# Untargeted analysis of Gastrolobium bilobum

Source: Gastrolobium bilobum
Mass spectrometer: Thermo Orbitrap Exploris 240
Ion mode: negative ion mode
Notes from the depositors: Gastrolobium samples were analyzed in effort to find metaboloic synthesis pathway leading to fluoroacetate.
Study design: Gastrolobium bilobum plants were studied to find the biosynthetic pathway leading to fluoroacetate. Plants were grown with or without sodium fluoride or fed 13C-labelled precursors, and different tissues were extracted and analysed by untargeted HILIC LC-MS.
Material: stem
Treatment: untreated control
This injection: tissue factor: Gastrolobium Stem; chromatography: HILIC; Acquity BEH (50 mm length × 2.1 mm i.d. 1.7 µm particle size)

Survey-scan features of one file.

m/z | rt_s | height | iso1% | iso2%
148.970 | 29 | 1.1e5 | - | -
299.892 | 29 | 2.4e5 | - | -
207.906 | 29 | 1.2e5 | - | -
236.830 | 29 | 7.6e4 | - | -
249.892 | 29 | 4.2e5 | - | -
258.902 | 29 | 2.0e5 | - | -
197.907 | 29 | 9.2e4 | - | -
236.909 | 29 | 8.9e4 | - | -
256.086 | 29 | 8.6e4 | - | -
348.869 | 29 | 6.5e4 | - | -
337.879 | 29 | 2.8e5 | - | -
241.878 | 29 | 1.5e5 | - | -
283.989 | 29 | 7.0e4 | - | -
428.844 | 29 | 5.9e4 | - | -
116.928 | 29 | 1.9e5 | - | -
278.068 | 29 | 1.6e5 | - | -
333.899 | 29 | 7.5e4 | - | -
271.963 | 29 | 6.4e4 | - | -
369.872 | 29 | 6.0e4 | - | -
194.906 | 29 | 3.8e5 | - | -
247.899 | 29 | 1.6e5 | - | -
169.021 | 29 | 1.6e5 | - | -
263.917 | 29 | 1.2e5 | - | -
177.909 | 29 | 8.9e4 | - | -
226.870 | 29 | 8.7e4 | - | -
66.010 | 29 | 8.7e4 | - | -
269.906 | 30 | 2.2e5 | - | -
390.104 | 30 | 1.5e5 | - | -
357.083 | 30 | 1.3e5 | - | -
283.902 | 30 | 1.1e5 | - | -
184.032 | 30 | 9.7e4 | - | -
171.012 | 30 | 5.2e5 | - | -
162.914 | 30 | 3.9e5 | 15 | -
115.921 | 30 | 1.7e5 | - | -
227.055 | 30 | 1.5e5 | - | -
191.056 | 30 | 1.1e5 | - | -
402.838 | 30 | 1.4e5 | - | -
255.990 | 30 | 1.3e5 | - | -
103.921 | 30 | 1.2e5 | - | -
212.911 | 30 | 1.0e5 | - | -
242.907 | 30 | 8.4e4 | - | -
239.896 | 30 | 8.3e4 | - | -
348.869 | 30 | 7.4e4 | - | -
377.182 | 30 | 4.6e4 | - | -
373.809 | 30 | 1.1e5 | - | -
146.035 | 30 | 6.6e4 | - | -
236.953 | 30 | 6.2e4 | - | -
228.905 | 30 | 5.7e4 | - | -
134.895 | 30 | 4.2e5 | - | -
190.916 | 30 | 8.1e4 | - | -
239.912 | 30 | 7.3e4 | - | -
136.892 | 30 | 1.6e5 | - | -
376.088 | 30 | 1.4e5 | - | -
224.871 | 30 | 1.2e5 | - | -
389.798 | 30 | 5.7e4 | - | -
93.008 | 30 | 5.1e5 | - | -
116.929 | 30 | 1.9e5 | - | -
432.188 | 30 | 1.1e5 | - | -
246.864 | 30 | 8.3e4 | - | -
201.077 | 30 | 5.9e4 | - | -
448.110 | 31 | 3.8e5 | 21 | -
249.849 | 31 | 2.9e5 | - | -
385.848 | 31 | 1.8e5 | - | -
163.897 | 31 | 1.2e5 | - | -
231.883 | 31 | 8.3e4 | - | -
467.974 | 31 | 8.1e4 | - | -
316.909 | 31 | 9.8e4 | - | -
232.859 | 31 | 9.7e4 | - | -
426.115 | 31 | 8.8e4 | - | -
201.906 | 31 | 8.4e4 | - | -
305.081 | 31 | 7.2e4 | - | -
101.934 | 31 | 1.7e5 | - | -
434.203 | 31 | 1.0e5 | - | -
135.895 | 31 | 9.1e4 | - | -
103.921 | 31 | 8.9e4 | - | -
216.870 | 31 | 5.9e4 | - | -
223.872 | 31 | 4.1e5 | - | -
418.099 | 31 | 2.6e5 | - | -
316.739 | 31 | 9.0e4 | - | -
283.989 | 31 | 6.0e4 | - | -
79.018 | 31 | 5.9e4 | - | -
119.908 | 31 | 4.5e4 | - | -
221.875 | 31 | 5.8e5 | - | -
282.841 | 31 | 2.2e5 | - | -
222.830 | 31 | 1.8e5 | - | -
263.890 | 31 | 1.6e5 | - | -
385.114 | 31 | 9.1e4 | - | -
197.852 | 31 | 7.5e4 | - | -
353.071 | 31 | 5.1e4 | - | -
212.885 | 31 | 3.0e5 | - | -
284.838 | 31 | 1.6e5 | - | -
215.881 | 31 | 1.4e5 | - | -
229.901 | 31 | 1.1e5 | - | -
225.870 | 31 | 9.5e4 | - | -
153.869 | 31 | 7.4e4 | - | -
216.884 | 31 | 5.6e4 | - | -
186.898 | 32 | 2.2e5 | - | -
299.866 | 32 | 1.7e5 | - | -
224.827 | 32 | 1.7e5 | - | -
297.869 | 32 | 1.6e5 | - | -
168.887 | 32 | 1.5e5 | - | -
199.805 | 32 | 9.5e4 | - | -
195.855 | 32 | 6.6e4 | - | -
122.894 | 32 | 5.0e4 | - | -
383.848 | 32 | 4.6e4 | - | -
255.822 | 32 | 5.8e5 | - | -
261.892 | 32 | 2.0e5 | - | -
197.808 | 32 | 1.5e5 | - | -
195.811 | 32 | 1.3e5 | - | -
157.051 | 32 | 6.5e4 | - | -
188.895 | 32 | 5.5e4 | - | -
217.878 | 32 | 5.3e4 | - | -
417.213 | 32 | 4.6e4 | - | -
257.819 | 32 | 5.9e5 | - | -
259.816 | 32 | 2.3e5 | - | -
196.853 | 32 | 1.4e5 | - | -
355.104 | 32 | 1.1e5 | - | -
301.863 | 32 | 7.2e4 | - | -
198.851 | 32 | 6.8e4 | - | -
256.822 | 32 | 5.0e4 | - | -
219.846 | 32 | 4.9e4 | - | -
194.856 | 32 | 1.3e5 | - | -
366.857 | 32 | 9.2e4 | - | -
213.883 | 32 | 1.9e5 | - | -
227.059 | 32 | 5.7e4 | - | -
352.068 | 32 | 2.0e5 | - | -
132.868 | 32 | 1.9e5 | - | -
142.929 | 32 | 8.4e4 | - | -
335.077 | 32 | 6.9e4 | - | -
145.051 | 32 | 1.9e5 | - | -
289.072 | 32 | 1.8e5 | - | -
265.877 | 32 | 4.5e4 | - | -
185.866 | 33 | 9.7e4 | - | -
431.192 | 33 | 4.7e5 | - | -
499.180 | 33 | 9.2e4 | 30 | -
302.088 | 33 | 5.1e4 | - | -
191.855 | 33 | 1.6e5 | - | -
163.929 | 33 | 6.0e4 | - | -
421.164 | 34 | 1.1e5 | 32 | 38
239.093 | 34 | 8.1e4 | - | -
225.978 | 34 | 6.5e4 | - | -
450.186 | 34 | 4.8e4 | - | -
197.890 | 34 | 1.5e5 | - | -
432.196 | 34 | 1.3e5 | - | -
141.868 | 34 | 5.8e4 | - | -
169.834 | 34 | 1.4e5 | - | -
377.182 | 34 | 9.2e4 | - | -
231.944 | 35 | 6.8e4 | - | -
396.151 | 35 | 4.6e5 | 19 | -
379.161 | 35 | 2.4e5 | - | -
134.865 | 35 | 1.6e5 | - | -
185.082 | 35 | 1.1e5 | - | -
447.149 | 35 | 6.2e4 | - | -
99.926 | 35 | 6.4e4 | - | -
315.833 | 35 | 4.7e4 | - | -
182.994 | 36 | 9.2e4 | - | -
173.046 | 36 | 6.6e4 | - | -
161.046 | 36 | 6.2e4 | - | -
369.132 | 36 | 6.0e4 | - | -
139.004 | 36 | 5.7e4 | - | -
190.965 | 36 | 5.1e4 | - | -
217.108 | 36 | 1.1e5 | - | -
173.963 | 36 | 1.0e5 | - | -
404.120 | 36 | 7.6e4 | - | -
387.130 | 36 | 5.5e4 | - | -
199.887 | 36 | 5.1e4 | - | -
157.968 | 36 | 4.8e4 | - | -
89.024 | 36 | 3.0e5 | - | -
175.981 | 36 | 1.4e5 | - | -
171.831 | 36 | 8.2e4 | - | -
163.040 | 36 | 1.3e5 | - | -
171.947 | 36 | 1.1e5 | - | -
388.089 | 37 | 2.3e5 | 18 | -
339.838 | 37 | 7.5e4 | - | -
440.131 | 37 | 4.8e4 | - | -
188.950 | 37 | 4.7e4 | - | -
300.109 | 37 | 9.3e4 | - | -
466.136 | 37 | 5.1e4 | - | -
118.924 | 37 | 5.1e4 | - | -
274.890 | 37 | 4.8e4 | - | -
87.009 | 37 | 6.5e4 | - | -
483.126 | 37 | 4.6e4 | - | -
182.897 | 38 | 5.5e4 | - | -
171.066 | 38 | 8.7e4 | - | -
507.114 | 38 | 8.0e4 | 33 | -
227.057 | 38 | 5.6e4 | - | -
157.872 | 38 | 4.8e4 | - | -
133.992 | 38 | 4.8e4 | - | -
247.960 | 38 | 9.0e4 | - | -
129.976 | 39 | 1.3e5 | - | -
236.953 | 39 | 4.9e4 | - | -
184.984 | 39 | 4.5e4 | - | -
234.034 | 39 | 4.5e4 | - | -
215.056 | 39 | 7.4e4 | - | -
403.125 | 39 | 5.3e4 | - | -
146.923 | 39 | 4.8e4 | - | -
102.020 | 39 | 5.5e4 | - | -
390.104 | 39 | 4.9e4 | - | -
450.089 | 39 | 5.3e4 | - | -
223.909 | 39 | 4.6e4 | - | -
450.198 | 40 | 2.1e5 | 23 | -
159.030 | 40 | 1.2e5 | - | -
433.208 | 40 | 1.2e5 | - | -
325.093 | 40 | 1.2e5 | - | -
177.041 | 40 | 5.3e4 | - | -
89.024 | 40 | 2.7e5 | - | -
501.195 | 40 | 5.8e4 | - | -
376.089 | 40 | 4.7e4 | - | -
118.993 | 40 | 2.9e5 | - | -
291.033 | 40 | 1.7e5 | - | -
478.107 | 40 | 1.3e5 | - | -
132.030 | 40 | 5.0e4 | - | -
222.026 | 40 | 4.5e4 | - | -
240.036 | 40 | 2.4e5 | 9 | -
68.996 | 40 | 1.3e5 | - | -
98.939 | 40 | 6.5e4 | - | -
223.046 | 40 | 4.6e4 | - | -
540.100 | 40 | 1.8e5 | 29 | -
477.104 | 41 | 5.3e5 | - | -
213.017 | 41 | 9.5e4 | - | -
295.115 | 41 | 1.1e5 | - | -
375.091 | 41 | 4.9e4 | - | -
346.113 | 41 | 5.9e4 | - | -
232.119 | 41 | 1.1e5 | - | -
223.057 | 41 | 7.1e4 | - | -
386.841 | 42 | 6.4e4 | - | -
197.963 | 42 | 2.9e5 | - | -
336.859 | 42 | 4.8e4 | - | -
165.023 | 42 | 9.1e4 | - | -
297.153 | 42 | 7.4e4 | - | -
206.067 | 42 | 1.0e5 | - | -
325.184 | 43 | 1.1e5 | - | -
385.114 | 43 | 8.5e4 | - | -
357.083 | 43 | 1.2e5 | - | -
471.076 | 43 | 5.2e4 | - | -
420.079 | 43 | 3.5e5 | - | -
499.180 | 43 | 1.0e5 | - | -
227.060 | 43 | 4.9e4 | - | -
167.837 | 44 | 1.2e5 | - | -
432.196 | 44 | 8.4e4 | - | -
390.870 | 44 | 6.4e4 | - | -
175.061 | 44 | 1.1e5 | - | -
215.877 | 44 | 4.7e4 | - | -
431.192 | 44 | 3.0e5 | - | -
421.164 | 44 | 1.8e5 | - | -
249.942 | 44 | 5.5e4 | - | -
423.161 | 44 | 4.8e4 | - | -
209.043 | 44 | 1.5e5 | - | -
197.808 | 44 | 1.5e5 | - | -
250.057 | 44 | 1.4e5 | - | -
164.836 | 44 | 1.2e5 | - | -
393.060 | 44 | 7.8e4 | - | -
421.082 | 44 | 7.7e4 | - | -
355.104 | 44 | 5.2e4 | - | -
286.986 | 44 | 1.4e5 | - | -
225.017 | 44 | 1.1e5 | - | -
199.805 | 44 | 7.9e4 | - | -
188.942 | 44 | 6.6e4 | - | -
181.072 | 44 | 5.4e4 | - | -
350.073 | 44 | 5.2e4 | - | -
229.937 | 44 | 3.1e5 | - | -
195.811 | 44 | 1.2e5 | - | -
233.936 | 44 | 1.1e5 | - | -
418.099 | 44 | 7.5e4 | - | -
226.979 | 44 | 6.2e4 | - | -
363.973 | 44 | 5.0e4 | - | -
276.957 | 44 | 4.7e4 | - | -
160.842 | 45 | 3.2e5 | - | -
233.930 | 45 | 1.5e5 | - | -
161.082 | 45 | 1.0e5 | - | -
301.054 | 45 | 9.0e4 | - | -
194.989 | 45 | 5.5e4 | - | -
272.039 | 45 | 4.7e4 | - | -
187.942 | 45 | 5.9e5 | - | -
162.839 | 45 | 3.2e5 | - | -
213.880 | 45 | 1.4e5 | - | -
188.065 | 45 | 1.4e5 | - | -
118.993 | 45 | 2.9e5 | - | -
99.926 | 45 | 7.3e4 | - | -
273.891 | 45 | 5.6e4 | - | -
215.092 | 45 | 6.0e4 | - | -
394.099 | 45 | 1.6e5 | - | -
299.919 | 45 | 1.1e5 | - | -
235.021 | 45 | 5.1e4 | - | -
367.080 | 46 | 6.5e4 | - | -
335.891 | 46 | 7.5e4 | - | -
377.109 | 46 | 1.9e5 | - | -
188.933 | 46 | 8.9e4 | - | -
170.871 | 46 | 6.8e4 | - | -
177.903 | 46 | 6.7e4 | - | -
173.045 | 46 | 6.2e4 | - | -
172.868 | 46 | 5.2e4 | - | -
293.176 | 46 | 5.3e4 | - | -
192.929 | 46 | 9.3e4 | - | -
135.050 | 47 | 8.2e4 | - | -
216.013 | 47 | 5.0e4 | - | -
314.013 | 47 | 6.2e4 | - | -
186.898 | 47 | 4.7e4 | - | -
131.035 | 47 | 3.8e5 | - | -
375.091 | 47 | 4.5e4 | - | -
512.204 | 47 | 4.5e4 | - | -
168.989 | 48 | 8.4e4 | - | -
146.035 | 48 | 5.3e4 | - | -
91.000 | 48 | 3.2e5 | - | -
180.900 | 48 | 1.6e5 | - | -
338.073 | 48 | 1.6e5 | - | -
416.089 | 48 | 1.0e5 | - | -
326.903 | 48 | 6.7e4 | - | -
91.001 | 48 | 3.6e5 | - | -
263.039 | 48 | 1.1e5 | - | -
465.083 | 48 | 1.1e5 | - | -
149.046 | 48 | 8.9e4 | - | -
180.973 | 48 | 7.3e4 | - | -
102.957 | 48 | 6.7e4 | - | -
349.103 | 48 | 1.1e5 | - | -
185.022 | 48 | 1.1e5 | - | -
212.041 | 48 | 8.9e4 | - | -
146.939 | 49 | 4.4e5 | - | -
155.874 | 49 | 6.7e4 | - | -
258.916 | 49 | 1.8e5 | - | -
275.906 | 49 | 7.5e4 | - | -
224.804 | 49 | 5.3e4 | - | -
136.910 | 49 | 5.3e4 | - | -
195.051 | 49 | 5.1e4 | - | -
248.887 | 49 | 4.9e4 | - | -
415.086 | 49 | 5.5e5 | - | -
363.081 | 49 | 1.3e5 | - | -
301.093 | 49 | 7.9e4 | - | -
349.867 | 49 | 6.5e4 | - | -
248.960 | 49 | 5.6e4 | - | -
128.960 | 49 | 1.8e5 | - | -
299.041 | 49 | 6.1e4 | - | -
80.002 | 49 | 5.4e4 | - | -
431.060 | 49 | 4.9e4 | - | -
191.932 | 49 | 5.4e4 | - | -
289.166 | 49 | 4.9e4 | - | -
342.877 | 50 | 6.5e4 | - | -
129.976 | 50 | 1.5e5 | - | -
102.949 | 50 | 7.9e4 | - | -
189.932 | 50 | 7.4e4 | - | -
129.936 | 51 | 1.6e5 | - | -
285.098 | 51 | 5.6e4 | - | -
285.909 | 51 | 5.0e4 | - | -
498.024 | 51 | 7.3e4 | - | -
350.073 | 51 | 4.9e4 | - | -
345.119 | 51 | 1.0e5 | - | -
198.040 | 51 | 4.9e4 | - | -
135.051 | 51 | 1.3e5 | - | -
362.109 | 51 | 4.9e4 | - | -
170.024 | 51 | 2.4e5 | - | -
233.972 | 51 | 1.8e5 | - | -
231.945 | 51 | 1.6e5 | - | -
233.943 | 51 | 1.1e5 | - | -
93.008 | 52 | 3.9e5 | - | -
262.976 | 52 | 6.1e4 | - | -
119.947 | 52 | 7.8e4 | - | -
287.150 | 52 | 7.6e4 | - | -
388.089 | 52 | 6.6e4 | - | -
231.077 | 52 | 1.4e5 | - | -
180.053 | 52 | 7.2e4 | - | -
96.020 | 52 | 4.9e4 | - | -
172.021 | 52 | 1.1e5 | - | -
348.034 | 52 | 4.8e4 | - | -
198.046 | 52 | 1.2e5 | - | -
135.044 | 52 | 4.6e4 | - | -
68.002 | 53 | 1.2e5 | - | -
79.018 | 53 | 5.0e4 | - | -
313.035 | 53 | 6.6e4 | - | -
195.811 | 53 | 5.4e4 | - | -
146.923 | 53 | 4.7e4 | - | -
381.068 | 53 | 2.0e5 | - | -
131.035 | 53 | 8.7e4 | - | -
289.992 | 53 | 5.7e4 | - | -
279.010 | 53 | 4.5e4 | - | -
294.983 | 53 | 5.6e4 | - | -
249.942 | 53 | 5.5e4 | - | -
89.024 | 54 | 3.2e5 | - | -
173.046 | 54 | 5.3e4 | - | -
257.028 | 54 | 1.5e5 | - | -
288.965 | 54 | 1.7e5 | - | -
394.099 | 54 | 1.5e5 | - | -
356.953 | 54 | 4.7e4 | - | -
315.051 | 54 | 1.7e5 | - | -
72.993 | 54 | 5.5e4 | - | -
274.018 | 54 | 1.4e5 | - | -
191.045 | 54 | 5.7e4 | - | -
137.036 | 54 | 5.5e4 | - | -
68.014 | 54 | 5.2e4 | - | -
288.006 | 54 | 4.6e4 | - | -
240.036 | 54 | 5.8e5 | 9 | -
68.996 | 54 | 1.3e5 | - | -
491.141 | 54 | 6.6e4 | - | -
185.022 | 55 | 4.7e4 | - | -
213.017 | 55 | 3.4e5 | 7 | 36
341.030 | 55 | 8.0e4 | - | -
177.040 | 55 | 3.3e5 | 9 | -
100.004 | 55 | 6.7e4 | - | -
159.030 | 55 | 6.2e4 | - | -
291.033 | 55 | 3.0e5 | - | -
223.046 | 55 | 1.9e5 | - | -
